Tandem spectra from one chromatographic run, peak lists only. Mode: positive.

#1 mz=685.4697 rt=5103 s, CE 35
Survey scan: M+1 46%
339.1995 (41)
342.4143 (55)
343.3957 (46)
344.1593 (37)
390.4383 (60)
428.4305 (37)
434.3157 (46)
445.2232 (50)
473.2308 (60)
485.4249 (298)
487.9229 (55)
493.5970 (999)
494.3575 (273)
504.6162 (41)
515.3757 (122)
524.7803 (136)
538.4034 (46)
550.5359 (59)
566.5922 (55)
572.7136 (41)
629.5309 (37)
636.9507 (50)
642.7828 (55)
667.6988 (114)
668.6391 (320)
669.4440 (68)

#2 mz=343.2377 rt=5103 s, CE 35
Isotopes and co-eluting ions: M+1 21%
172.1132 (83)
173.0997 (88)
186.1057 (166)
187.1279 (214)
188.1631 (75)
193.1542 (87)
194.1269 (86)
200.1844 (88)
201.1218 (119)
205.1787 (215)
206.0943 (235)
215.1503 (61)
220.2201 (66)
229.1708 (75)
231.2151 (99)
234.1529 (71)
243.1725 (198)
244.1608 (370)
245.1555 (176)
246.1684 (166)
273.2165 (150)
285.2785 (999)
286.2748 (149)
299.2840 (90)
309.2473 (79)
326.2828 (147)
327.2743 (349)
328.2704 (72)

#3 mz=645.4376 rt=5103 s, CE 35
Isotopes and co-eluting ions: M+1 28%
227.1523 (224)
263.2056 (999)
321.3419 (95)
352.9911 (103)
361.3311 (112)
392.4393 (181)
417.5129 (223)
429.1981 (120)
474.4002 (267)
482.5781 (146)
489.3535 (189)
498.4872 (120)
509.4760 (121)
525.5355 (86)
549.5269 (648)
571.5641 (97)
580.5423 (189)
585.5798 (258)
586.6124 (284)
595.3876 (120)
599.1384 (291)
601.7023 (104)
609.8424 (95)
627.0031 (497)
627.8093 (163)
628.6766 (192)
634.0657 (139)
635.9373 (433)

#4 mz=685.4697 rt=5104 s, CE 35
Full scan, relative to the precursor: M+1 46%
232.0031 (168)
263.1366 (168)
268.8418 (104)
280.3245 (130)
314.1256 (180)
359.2262 (250)
477.5443 (218)
486.6893 (117)
492.4381 (104)
493.0570 (232)
493.7332 (260)
494.5360 (193)
507.5287 (181)
516.1505 (999)
519.3857 (104)
520.5422 (129)
525.3171 (155)
533.1569 (206)
588.5220 (117)
589.5726 (117)
598.2490 (117)
615.4755 (233)
627.7825 (219)
641.8322 (193)
643.2278 (129)
650.1355 (180)
655.3334 (351)
669.4926 (845)

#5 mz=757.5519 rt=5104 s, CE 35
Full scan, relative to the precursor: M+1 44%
244.0427 (239)
281.2239 (374)
341.9292 (238)
373.2161 (198)
381.3538 (315)
415.4962 (278)
417.3297 (691)
429.2866 (217)
458.4396 (276)
480.1629 (199)
481.2358 (257)
497.5505 (472)
503.5076 (316)
519.3185 (321)
563.3974 (205)
566.4836 (999)
577.3742 (276)
597.4241 (296)
608.9234 (414)
657.6227 (375)
685.0560 (435)
700.4816 (221)
704.9726 (218)
715.4645 (315)
723.3930 (401)
739.3438 (257)
740.5936 (746)
741.5613 (922)

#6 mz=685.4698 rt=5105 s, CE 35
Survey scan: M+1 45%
229.1938 (225)
233.2605 (398)
279.0129 (209)
281.1964 (174)
343.2124 (692)
362.0365 (191)
435.4052 (267)
451.5052 (157)
486.0761 (286)
494.4102 (611)
495.5841 (212)
505.3472 (277)
515.3448 (366)
515.9800 (999)
525.7004 (364)
526.5187 (243)
535.9544 (174)
539.4289 (157)
549.6171 (174)
561.4678 (223)
598.3718 (208)
627.4262 (143)
634.0192 (163)
642.2538 (245)
647.3719 (852)
668.3152 (346)
669.7128 (466)
678.4002 (535)

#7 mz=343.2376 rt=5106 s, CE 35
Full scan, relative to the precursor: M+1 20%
172.1689 (67)
173.1905 (85)
186.1664 (166)
187.1655 (209)
188.1714 (72)
193.1720 (80)
194.1742 (91)
200.1860 (80)
201.1482 (129)
205.1750 (195)
206.1506 (235)
220.1718 (69)
229.2153 (78)
231.2416 (96)
234.2305 (82)
243.2453 (192)
244.1690 (371)
245.1692 (193)
246.2104 (164)
260.2136 (60)
273.2866 (138)
285.2619 (999)
286.2688 (145)
299.3043 (101)
309.3197 (82)
326.3097 (122)
327.2802 (343)
328.3436 (64)

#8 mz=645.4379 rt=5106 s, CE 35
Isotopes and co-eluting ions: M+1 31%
211.0015 (73)
223.1642 (75)
241.2216 (88)
263.1981 (999)
299.3174 (81)
302.9186 (65)
383.3861 (96)
391.2089 (49)
393.2341 (113)
395.3890 (200)
404.6593 (81)
416.4969 (89)
473.0267 (161)
511.4583 (88)
523.8954 (75)
531.1331 (65)
549.3065 (344)
562.8521 (57)
585.4271 (176)
597.2646 (65)
599.3610 (89)
603.8517 (73)
621.7206 (160)
626.3459 (57)
627.2929 (470)
628.4830 (153)
630.4289 (65)

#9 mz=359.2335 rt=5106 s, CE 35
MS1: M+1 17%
193.1625 (100)
276.2386 (45)
299.1974 (31)
300.3209 (147)
314.2971 (163)
324.2765 (48)
330.6762 (35)
331.2893 (364)
340.6543 (102)
341.3792 (676)
342.2671 (999)

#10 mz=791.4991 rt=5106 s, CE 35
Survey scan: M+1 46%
265.1580 (499)
299.2523 (289)
353.2576 (218)
417.3995 (311)
431.2826 (572)
503.4341 (264)
529.1060 (217)
544.4502 (217)
549.2866 (193)
591.2849 (240)
619.5296 (835)
637.0548 (193)
641.3470 (240)
648.3772 (427)
662.5563 (145)
673.6208 (337)
675.4235 (274)
689.6426 (193)
691.6273 (263)
693.5057 (406)
745.3159 (523)
747.4294 (596)
759.6569 (358)
760.8898 (292)
772.4991 (290)
773.5472 (999)
774.5948 (288)

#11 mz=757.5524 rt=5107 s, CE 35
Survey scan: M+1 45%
243.2439 (125)
303.1584 (125)
319.0568 (155)
367.3371 (186)
395.3535 (147)
398.2479 (227)
399.2455 (239)
414.3979 (803)
415.2509 (239)
440.2646 (157)
441.8587 (219)
479.7540 (498)
495.1118 (240)
496.7490 (375)
497.3794 (340)
499.5405 (155)
501.3082 (999)
510.2527 (156)
515.6244 (248)
519.1830 (351)
549.5634 (125)
585.5601 (332)
586.2332 (139)
603.4300 (166)
713.9399 (237)
715.2008 (239)
738.4842 (873)
739.1324 (262)

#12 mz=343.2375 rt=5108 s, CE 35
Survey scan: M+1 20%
172.2179 (78)
173.2233 (90)
186.2301 (152)
187.2312 (191)
189.1861 (55)
194.2239 (72)
200.2230 (76)
201.2167 (113)
205.2355 (177)
206.2292 (215)
215.1964 (60)
220.2377 (64)
229.2475 (71)
231.2631 (93)
234.2578 (74)
243.2721 (191)
244.2349 (372)
245.2581 (154)
246.2213 (151)
260.2780 (53)
273.3214 (138)
285.2865 (999)
286.3098 (64)
299.2962 (98)
302.2900 (50)
309.2693 (90)
326.2781 (128)
327.2831 (337)

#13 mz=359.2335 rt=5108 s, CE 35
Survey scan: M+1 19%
188.2176 (31)
193.0759 (117)
205.0582 (36)
244.1624 (39)
258.1550 (31)
276.1790 (75)
282.3150 (34)
300.3593 (288)
314.2808 (239)
324.2603 (79)
331.3664 (535)
341.3926 (779)
342.3353 (999)

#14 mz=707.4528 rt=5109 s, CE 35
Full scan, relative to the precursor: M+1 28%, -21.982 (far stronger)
343.3121 (44)
365.3470 (999)
533.6481 (129)
534.6357 (88)
535.5526 (190)
688.6036 (32)
689.3480 (59)

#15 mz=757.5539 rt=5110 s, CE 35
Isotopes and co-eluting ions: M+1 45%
311.1333 (75)
343.2084 (135)
394.3654 (81)
395.7462 (77)
398.2875 (135)
414.7595 (135)
415.6976 (75)
419.1539 (87)
430.0529 (65)
444.1692 (71)
469.4534 (102)
479.6839 (130)
481.4443 (75)
497.5061 (999)
501.4600 (719)
519.3345 (113)
540.8973 (104)
555.3462 (65)
573.7402 (246)
577.7830 (75)
585.8271 (282)
680.1366 (70)
690.8369 (75)
720.6502 (76)
727.1439 (70)
738.5256 (433)
739.2759 (70)
748.2066 (140)

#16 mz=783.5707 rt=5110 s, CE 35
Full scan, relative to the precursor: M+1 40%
299.9717 (230)
311.1377 (208)
365.4017 (143)
376.2376 (206)
395.3897 (221)
441.3971 (664)
447.3839 (138)
475.1924 (185)
505.4913 (150)
521.3868 (253)
522.9016 (117)
526.3686 (127)
542.5024 (231)
577.2567 (150)
603.0670 (184)
609.3683 (151)
611.6389 (301)
612.3541 (413)
630.6219 (116)
723.7556 (297)
727.4341 (116)
739.1812 (244)
750.3675 (264)
751.4803 (459)
756.6771 (218)
759.7753 (195)
764.3688 (264)
765.4379 (999)

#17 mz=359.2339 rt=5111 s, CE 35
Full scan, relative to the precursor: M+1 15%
193.1221 (92)
282.1743 (35)
296.2541 (40)
300.3589 (129)
314.2989 (188)
324.1889 (42)
330.3133 (35)
331.3077 (383)
341.2957 (579)
342.3103 (999)

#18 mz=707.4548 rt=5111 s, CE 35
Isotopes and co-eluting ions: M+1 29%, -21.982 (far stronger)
365.3109 (999)
533.9254 (119)
535.1535 (64)
535.9825 (109)

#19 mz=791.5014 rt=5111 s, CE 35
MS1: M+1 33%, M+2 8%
276.3447 (220)
532.5015 (124)
535.5249 (99)
563.5545 (64)
573.5402 (80)
581.0893 (133)
591.3459 (362)
609.4607 (71)
615.9318 (115)
620.3913 (107)
627.3506 (90)
635.4675 (203)
644.1945 (98)
650.8187 (66)
677.4511 (203)
690.6574 (225)
709.3131 (98)
727.6527 (98)
747.4088 (82)
758.9272 (242)
772.4249 (150)
773.4507 (999)
774.1861 (106)
781.7559 (161)

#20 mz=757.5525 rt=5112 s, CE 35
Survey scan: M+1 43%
256.0642 (101)
318.3798 (60)
329.0807 (128)
363.1851 (87)
384.3462 (119)
414.2512 (256)
444.4708 (86)
468.1541 (59)
479.5160 (391)
497.4236 (527)
498.4725 (149)
501.4609 (999)
519.4742 (117)
538.3239 (70)
568.2686 (60)
573.3649 (124)
575.4484 (90)
584.3886 (96)
585.0989 (59)
623.4238 (70)
668.4217 (80)
694.5773 (65)
697.3093 (160)
701.5701 (81)
710.6777 (69)
733.7631 (64)
738.3010 (460)
739.3353 (249)

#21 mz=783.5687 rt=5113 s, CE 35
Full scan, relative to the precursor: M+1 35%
333.3371 (79)
356.2991 (98)
393.3273 (90)
394.7110 (139)
404.1416 (87)
441.2361 (999)
447.3448 (342)
501.2569 (418)
503.3196 (174)
512.4764 (108)
521.3955 (460)
523.3230 (172)
557.3580 (119)
577.3947 (133)
578.3317 (218)
597.1835 (173)
611.2722 (448)
611.8845 (117)
629.5506 (150)
659.6090 (183)
694.6198 (130)
707.9907 (162)
717.8680 (98)
719.3962 (152)
723.6093 (197)
729.1787 (98)
765.0869 (762)
765.7624 (451)

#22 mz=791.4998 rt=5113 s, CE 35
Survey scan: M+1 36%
301.1772 (115)
343.7396 (104)
373.4041 (104)
470.1938 (162)
501.4669 (115)
505.7244 (106)
537.5228 (93)
548.3604 (126)
551.4827 (173)
565.4726 (104)
575.6197 (115)
592.4379 (252)
608.7335 (143)
611.4062 (149)
620.0945 (172)
649.6829 (104)
661.7009 (104)
667.5801 (93)
679.9523 (105)
682.4925 (108)
698.6874 (205)
703.3011 (160)
735.6259 (171)
755.8281 (185)
763.9433 (352)
769.0613 (104)
772.2015 (423)
773.3738 (999)

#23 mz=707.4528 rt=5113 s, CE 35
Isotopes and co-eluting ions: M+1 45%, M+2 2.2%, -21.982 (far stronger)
365.2830 (999)
533.6097 (66)
534.7182 (51)
535.6668 (152)
689.7255 (44)

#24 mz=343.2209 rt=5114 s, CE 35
160.1033 (63)
162.0889 (48)
172.0295 (116)
176.0668 (43)
186.0084 (267)
188.0524 (75)
193.1086 (152)
200.0869 (138)
205.0523 (490)
214.1894 (68)
219.0674 (98)
228.1127 (73)
230.2423 (78)
231.2502 (50)
233.1004 (249)
242.1895 (51)
243.1303 (355)
244.1801 (72)
245.1518 (164)
259.1914 (62)
270.2280 (42)
272.2278 (133)
284.2820 (999)
298.2599 (82)
301.2735 (50)
308.2462 (70)
325.2965 (170)
326.2255 (343)

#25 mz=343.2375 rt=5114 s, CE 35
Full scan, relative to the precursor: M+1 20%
160.0878 (57)
162.0135 (50)
171.9907 (110)
174.1121 (48)
176.0798 (43)
186.1454 (276)
188.1549 (69)
193.0641 (175)
200.0790 (138)
205.0675 (492)
214.1111 (68)
219.1749 (96)
228.2288 (79)
230.1883 (75)
231.0967 (46)
233.1538 (235)
243.1398 (333)
244.1548 (68)
245.2078 (168)
247.2369 (41)
256.2719 (49)
259.1689 (60)
273.2690 (43)
284.2329 (999)
298.3724 (77)
308.2742 (62)
325.3305 (168)
326.2483 (311)

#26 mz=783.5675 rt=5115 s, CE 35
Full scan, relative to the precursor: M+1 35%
221.1003 (105)
225.9070 (190)
242.1129 (105)
282.2353 (152)
440.3824 (134)
441.2521 (999)
445.1829 (105)
505.4825 (209)
519.3593 (331)
521.4590 (453)
539.5000 (361)
562.3596 (227)
577.0342 (105)
582.8012 (123)
591.2318 (212)
600.5287 (153)
611.8298 (115)
653.6157 (105)
684.1401 (152)
697.3970 (143)
722.2999 (114)
737.1135 (417)
739.1733 (268)
747.2196 (180)
754.1197 (134)
765.0776 (380)
765.8727 (303)
774.0067 (117)

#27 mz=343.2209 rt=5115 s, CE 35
160.0062 (66)
162.0152 (57)
172.1518 (119)
174.0492 (48)
176.1096 (43)
186.0758 (247)
188.1091 (72)
193.0980 (162)
200.0960 (128)
205.0449 (478)
214.1586 (61)
219.0616 (121)
228.2074 (78)
230.1963 (72)
231.1827 (46)
233.1065 (256)
242.1902 (52)
243.1292 (394)
244.2646 (82)
245.1529 (153)
259.2004 (51)
272.2267 (121)
284.1965 (999)
298.3223 (75)
301.3545 (48)
308.3291 (74)
325.2631 (151)
326.2197 (333)

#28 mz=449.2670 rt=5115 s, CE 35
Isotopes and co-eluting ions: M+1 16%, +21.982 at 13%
211.0827 (121)
218.0422 (78)
233.1310 (122)
261.2791 (62)
272.3284 (277)
303.1455 (172)
315.1943 (79)
316.3516 (147)
317.6588 (121)
323.0414 (354)
330.3453 (98)
337.3116 (165)
362.2591 (71)
367.4219 (139)
388.8613 (62)
403.3331 (224)
405.3309 (87)
411.9133 (130)
416.8592 (70)
431.3266 (999)
432.3250 (116)

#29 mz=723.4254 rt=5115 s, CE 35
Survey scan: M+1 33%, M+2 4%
317.1416 (141)
359.2946 (67)
397.9030 (67)
399.1813 (76)
434.2393 (67)
461.3473 (101)
480.4188 (76)
487.2848 (116)
549.4208 (133)
550.2626 (200)
551.3564 (207)
552.2881 (422)
561.9412 (109)
567.5413 (67)
594.9508 (142)
625.5254 (84)
635.3795 (167)
638.5977 (125)
665.6675 (92)
667.4551 (77)
676.6528 (101)
677.3875 (100)
691.0408 (260)
694.9153 (84)
702.3011 (240)
704.4370 (192)
705.6462 (999)
714.5090 (136)

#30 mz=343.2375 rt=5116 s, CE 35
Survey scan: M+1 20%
160.0742 (61)
162.0470 (51)
172.0345 (115)
174.0211 (50)
186.0408 (244)
188.1284 (66)
193.0501 (159)
200.1400 (159)
205.1033 (508)
214.2019 (63)
219.1484 (101)
228.1677 (89)
230.1879 (73)
233.1122 (225)
242.3014 (77)
243.1104 (347)
244.1419 (70)
245.1444 (179)
247.1635 (46)
259.2042 (54)
270.2457 (46)
272.2529 (117)
284.1996 (999)
298.2788 (91)
301.2961 (52)
308.2032 (64)
325.3744 (177)
326.2477 (331)

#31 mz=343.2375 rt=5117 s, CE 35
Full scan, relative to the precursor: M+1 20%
160.1383 (65)
162.1453 (57)
172.0998 (149)
174.1891 (58)
176.1843 (52)
186.1962 (283)
188.1942 (84)
193.1850 (140)
200.1960 (153)
205.1446 (453)
214.2281 (71)
219.2052 (94)
228.2198 (90)
231.2254 (64)
233.2204 (179)
243.2501 (382)
244.2432 (139)
245.2249 (187)
259.2513 (67)
272.3010 (124)
273.2515 (48)
284.2109 (999)
285.2608 (178)
298.2953 (85)
308.2914 (71)
325.3131 (135)
326.2798 (339)
327.3065 (53)

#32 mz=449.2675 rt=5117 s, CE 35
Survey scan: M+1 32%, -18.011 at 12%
129.9993 (169)
213.0494 (281)
272.2901 (490)
282.2433 (151)
290.2798 (468)
299.1744 (354)
302.2868 (245)
316.2106 (224)
337.3138 (445)
351.0345 (169)
371.2928 (354)
372.3920 (206)
389.1018 (151)
391.1153 (447)
413.2844 (999)
417.0962 (539)
431.2596 (704)
439.8473 (656)

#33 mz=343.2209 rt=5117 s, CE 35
160.1543 (53)
162.0318 (50)
172.1343 (116)
174.0619 (52)
186.0560 (256)
188.0912 (70)
193.1294 (164)
200.0009 (155)
205.0731 (523)
214.1235 (72)
219.0961 (101)
228.2166 (92)
230.1511 (75)
231.1155 (51)
233.1385 (256)
243.1608 (368)
244.1731 (90)
245.1784 (166)
247.2651 (46)
256.2836 (49)
259.2004 (55)
272.2601 (117)
284.2794 (999)
298.3326 (87)
301.3452 (58)
308.2594 (66)
325.3185 (167)
326.2786 (347)

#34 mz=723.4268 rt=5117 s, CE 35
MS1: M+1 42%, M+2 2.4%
296.3174 (260)
304.7089 (189)
381.3783 (833)
399.1531 (187)
412.3438 (191)
455.5430 (278)
484.2652 (170)
516.5062 (298)
531.3657 (260)
539.3803 (187)
541.5021 (187)
542.3129 (226)
550.8743 (539)
551.8839 (544)
552.5348 (743)
560.4615 (464)
581.9592 (297)
611.3173 (190)
633.7665 (485)
643.7867 (205)
660.6801 (279)
677.3588 (187)
687.3735 (205)
704.4097 (999)
705.4387 (906)
706.3381 (224)
713.8157 (375)
714.7691 (224)

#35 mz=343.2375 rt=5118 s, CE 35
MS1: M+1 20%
160.0501 (48)
172.0909 (102)
174.0843 (46)
186.0285 (267)
188.0623 (64)
193.0446 (159)
200.0349 (153)
205.0492 (519)
214.1333 (66)
219.0923 (100)
228.1167 (79)
230.2115 (79)
231.1565 (48)
233.1206 (262)
242.1729 (49)
243.1196 (383)
244.1621 (79)
245.2765 (184)
247.1613 (53)
259.1671 (53)
270.1402 (47)
272.2386 (122)
284.2331 (999)
298.2594 (87)
301.2497 (51)
308.3835 (79)
325.3923 (216)
326.3392 (310)

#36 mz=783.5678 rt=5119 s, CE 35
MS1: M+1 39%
258.1018 (164)
396.3412 (139)
441.3429 (265)
442.3002 (864)
447.4897 (605)
448.3276 (189)
453.4346 (202)
475.4806 (152)
478.2573 (165)
502.7982 (277)
503.5630 (476)
505.4138 (276)
521.5650 (165)
522.4887 (176)
554.7753 (152)
591.5132 (164)
605.5230 (152)
622.3641 (152)
642.1863 (139)
658.9924 (189)
668.7962 (300)
713.5482 (163)
723.2987 (151)
738.3212 (999)
741.2706 (201)
746.3212 (216)
753.7031 (251)
765.9067 (836)

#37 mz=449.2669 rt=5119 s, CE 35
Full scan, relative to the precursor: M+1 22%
168.8442 (191)
169.9522 (141)
197.1366 (90)
221.0545 (216)
277.0304 (90)
293.2396 (103)
296.2812 (103)
322.3338 (153)
336.2491 (141)
337.3889 (784)
344.0932 (128)
349.3781 (140)
351.0941 (116)
363.1887 (356)
371.8435 (141)
384.3188 (254)
405.3911 (140)
420.8515 (495)
430.4982 (191)
431.3278 (999)

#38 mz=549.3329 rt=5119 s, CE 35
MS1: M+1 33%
205.0287 (91)
322.2393 (56)
331.2938 (65)
357.3399 (203)
371.3161 (436)
381.2942 (999)
409.2909 (64)
531.3447 (48)

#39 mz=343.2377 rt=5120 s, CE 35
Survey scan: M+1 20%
160.1313 (67)
162.1548 (55)
172.0865 (143)
174.1921 (57)
176.1332 (50)
186.1563 (297)
188.1450 (80)
193.1529 (142)
200.1845 (159)
205.1318 (433)
214.1996 (70)
219.1198 (108)
228.1977 (88)
231.2152 (53)
233.2088 (161)
243.2103 (400)
244.2339 (143)
245.1891 (200)
259.2205 (62)
272.2946 (124)
284.2215 (999)
285.2811 (205)
298.2778 (86)
301.2560 (50)
308.2010 (70)
325.2559 (125)
326.2564 (340)
327.3472 (60)

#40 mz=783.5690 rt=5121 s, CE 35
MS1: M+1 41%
299.3254 (92)
326.8217 (105)
381.4162 (157)
401.1562 (118)
419.3688 (469)
441.7170 (724)
442.3672 (999)
453.5187 (261)
469.2621 (131)
497.4701 (104)
501.3402 (118)
502.4341 (314)
503.6121 (367)
504.7338 (144)
505.4657 (298)
523.5399 (196)
563.7145 (156)
566.2897 (118)
602.7366 (157)
612.6835 (286)
637.5549 (157)
643.2533 (209)
652.3166 (105)
711.9157 (198)
716.3443 (118)
738.1703 (700)
765.3481 (300)
766.6829 (222)

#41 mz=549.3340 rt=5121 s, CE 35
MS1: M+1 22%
205.0535 (95)
207.1309 (36)
322.2979 (69)
331.2837 (69)
357.2745 (262)
364.1682 (31)
371.3362 (423)
381.2802 (999)
409.2394 (43)

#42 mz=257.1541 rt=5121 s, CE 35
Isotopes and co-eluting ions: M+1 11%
90.8906 (185)
104.9447 (241)
114.9227 (77)
117.0323 (303)
129.0289 (249)
131.0052 (712)
132.9913 (146)
141.0494 (670)
142.8818 (128)
144.9540 (549)
146.9987 (139)
153.0918 (96)
155.0805 (473)
157.0348 (89)
158.9828 (490)
161.0095 (275)
169.1119 (665)
170.9703 (92)
172.0627 (999)
172.9733 (611)
183.1090 (256)
186.0860 (160)
187.1033 (496)
200.0999 (73)
201.1291 (188)
211.2172 (97)
229.1051 (257)
239.2028 (74)

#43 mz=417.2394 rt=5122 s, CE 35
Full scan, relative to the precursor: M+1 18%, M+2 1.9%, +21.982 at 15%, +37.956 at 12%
144.0478 (84)
210.0639 (71)
227.1510 (33)
231.1216 (33)
239.1348 (459)
256.2662 (33)
257.2437 (52)
265.2045 (88)
267.1279 (101)
274.2129 (229)
322.3129 (99)
340.2345 (225)
371.3403 (56)
372.2755 (62)
381.4699 (35)
382.3618 (58)
389.2986 (527)
399.2598 (384)
400.3458 (999)

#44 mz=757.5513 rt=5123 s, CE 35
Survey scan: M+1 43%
344.6985 (91)
387.2275 (81)
415.2369 (102)
428.7839 (86)
441.3334 (75)
443.2440 (108)
475.5342 (59)
479.4588 (556)
497.2539 (999)
498.4756 (183)
501.4000 (536)
502.5164 (161)
507.5400 (65)
522.7169 (182)
525.3893 (61)
573.5747 (183)
586.0679 (140)
595.1455 (77)
610.3887 (244)
615.6671 (59)
667.3635 (76)
675.7917 (71)
683.6115 (65)
685.4838 (75)
712.5450 (129)
739.3319 (516)
740.3972 (378)
755.6237 (65)

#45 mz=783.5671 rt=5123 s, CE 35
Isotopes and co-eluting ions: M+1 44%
281.2216 (123)
352.3849 (156)
394.3823 (301)
441.2966 (112)
442.2675 (999)
501.4943 (412)
504.6034 (247)
505.6562 (123)
506.3644 (123)
521.4604 (384)
542.6334 (112)
546.6321 (123)
558.5889 (179)
562.6027 (112)
563.5297 (145)
567.6556 (160)
586.0917 (112)
600.5399 (167)
615.4330 (168)
639.8454 (123)
652.3004 (134)
679.6763 (256)
720.1904 (145)
724.5576 (327)
736.8747 (112)
738.5995 (335)
755.9915 (136)
766.7585 (380)

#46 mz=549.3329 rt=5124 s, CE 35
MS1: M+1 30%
205.1007 (87)
322.3373 (94)
331.2957 (48)
357.3788 (200)
371.2380 (417)
381.2982 (999)
409.3210 (58)
517.3871 (38)

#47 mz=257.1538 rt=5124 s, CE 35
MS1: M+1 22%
90.9190 (118)
104.9599 (365)
114.9477 (80)
116.9983 (332)
120.9435 (100)
128.9718 (282)
130.9568 (621)
133.0496 (135)
140.9655 (617)
143.0085 (114)
144.9878 (558)
147.0189 (107)
153.0167 (74)
155.0488 (350)
156.9869 (79)
158.9854 (519)
161.0179 (347)
164.9925 (104)
169.0068 (788)
170.8087 (118)
172.0058 (999)
173.0450 (563)
183.1475 (262)
187.1152 (470)
198.1297 (78)
201.1045 (146)
229.2543 (326)
239.0268 (130)

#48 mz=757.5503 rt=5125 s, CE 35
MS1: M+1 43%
325.3037 (101)
327.3466 (108)
394.2661 (123)
413.3885 (82)
474.3158 (81)
477.2564 (88)
479.5118 (730)
481.1346 (81)
497.4878 (983)
501.4415 (999)
502.4989 (115)
503.4157 (108)
519.8229 (81)
525.2115 (81)
528.5771 (109)
573.5428 (114)
574.3989 (136)
581.4975 (75)
586.4879 (336)
595.3340 (101)
610.4616 (155)
655.7836 (108)
665.3156 (82)
706.8674 (122)
711.3654 (168)
739.4730 (891)
740.6370 (189)
748.7209 (135)

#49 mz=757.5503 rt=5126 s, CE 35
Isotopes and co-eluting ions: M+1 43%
269.1694 (320)
273.9385 (274)
313.0742 (297)
317.3802 (341)
351.1496 (274)
381.2820 (389)
417.2634 (726)
427.5192 (365)
429.3406 (637)
432.0919 (479)
479.5292 (342)
480.5703 (365)
497.3876 (453)
498.3577 (868)
501.5288 (432)
502.5066 (999)
520.3807 (823)
530.6275 (410)
540.7417 (326)
551.5994 (342)
626.3499 (319)
682.4247 (298)
708.1069 (278)
723.4570 (364)
727.2928 (455)
730.4103 (455)
740.4352 (275)
741.6203 (709)

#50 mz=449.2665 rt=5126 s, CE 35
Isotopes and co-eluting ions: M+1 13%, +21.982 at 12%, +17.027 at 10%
259.2638 (54)
283.2191 (152)
297.2285 (83)
300.2567 (94)
301.3035 (62)
307.2075 (57)
309.3619 (90)
321.2963 (109)
323.3374 (67)
324.9283 (102)
335.2407 (68)
339.2531 (103)
353.4066 (85)
366.3344 (99)
367.3300 (80)
379.2681 (81)
380.2651 (179)
381.3783 (583)
391.4672 (94)
392.3356 (70)
394.3292 (67)
395.3529 (999)
402.3329 (170)
407.3273 (123)
419.3339 (136)
420.3681 (185)
423.4067 (170)
433.4417 (665)

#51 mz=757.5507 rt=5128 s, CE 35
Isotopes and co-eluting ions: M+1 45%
281.1883 (177)
325.0706 (69)
381.2827 (83)
416.3092 (46)
469.4820 (54)
471.2260 (45)
475.0706 (54)
479.4467 (188)
497.4547 (582)
498.5047 (128)
501.5165 (999)
515.6676 (87)
519.3697 (49)
540.4125 (45)
542.2349 (62)
573.6972 (64)
586.6652 (73)
609.4496 (45)
610.5130 (102)
628.2330 (150)
643.6848 (45)
654.6790 (84)
661.6278 (60)
664.5714 (87)
697.7386 (113)
722.5560 (57)
739.4024 (594)
740.7189 (53)

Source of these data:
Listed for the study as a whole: Petroselinum crispum, blank sample
Instrument: LTQ-FT (Thermo Fisher Scientific)
Sample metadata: treatment: cultivation shelf grown, 34S labeled; tissue: root; organism: Petroselinum crispum
Dataset: LC-MS analysis of parsley
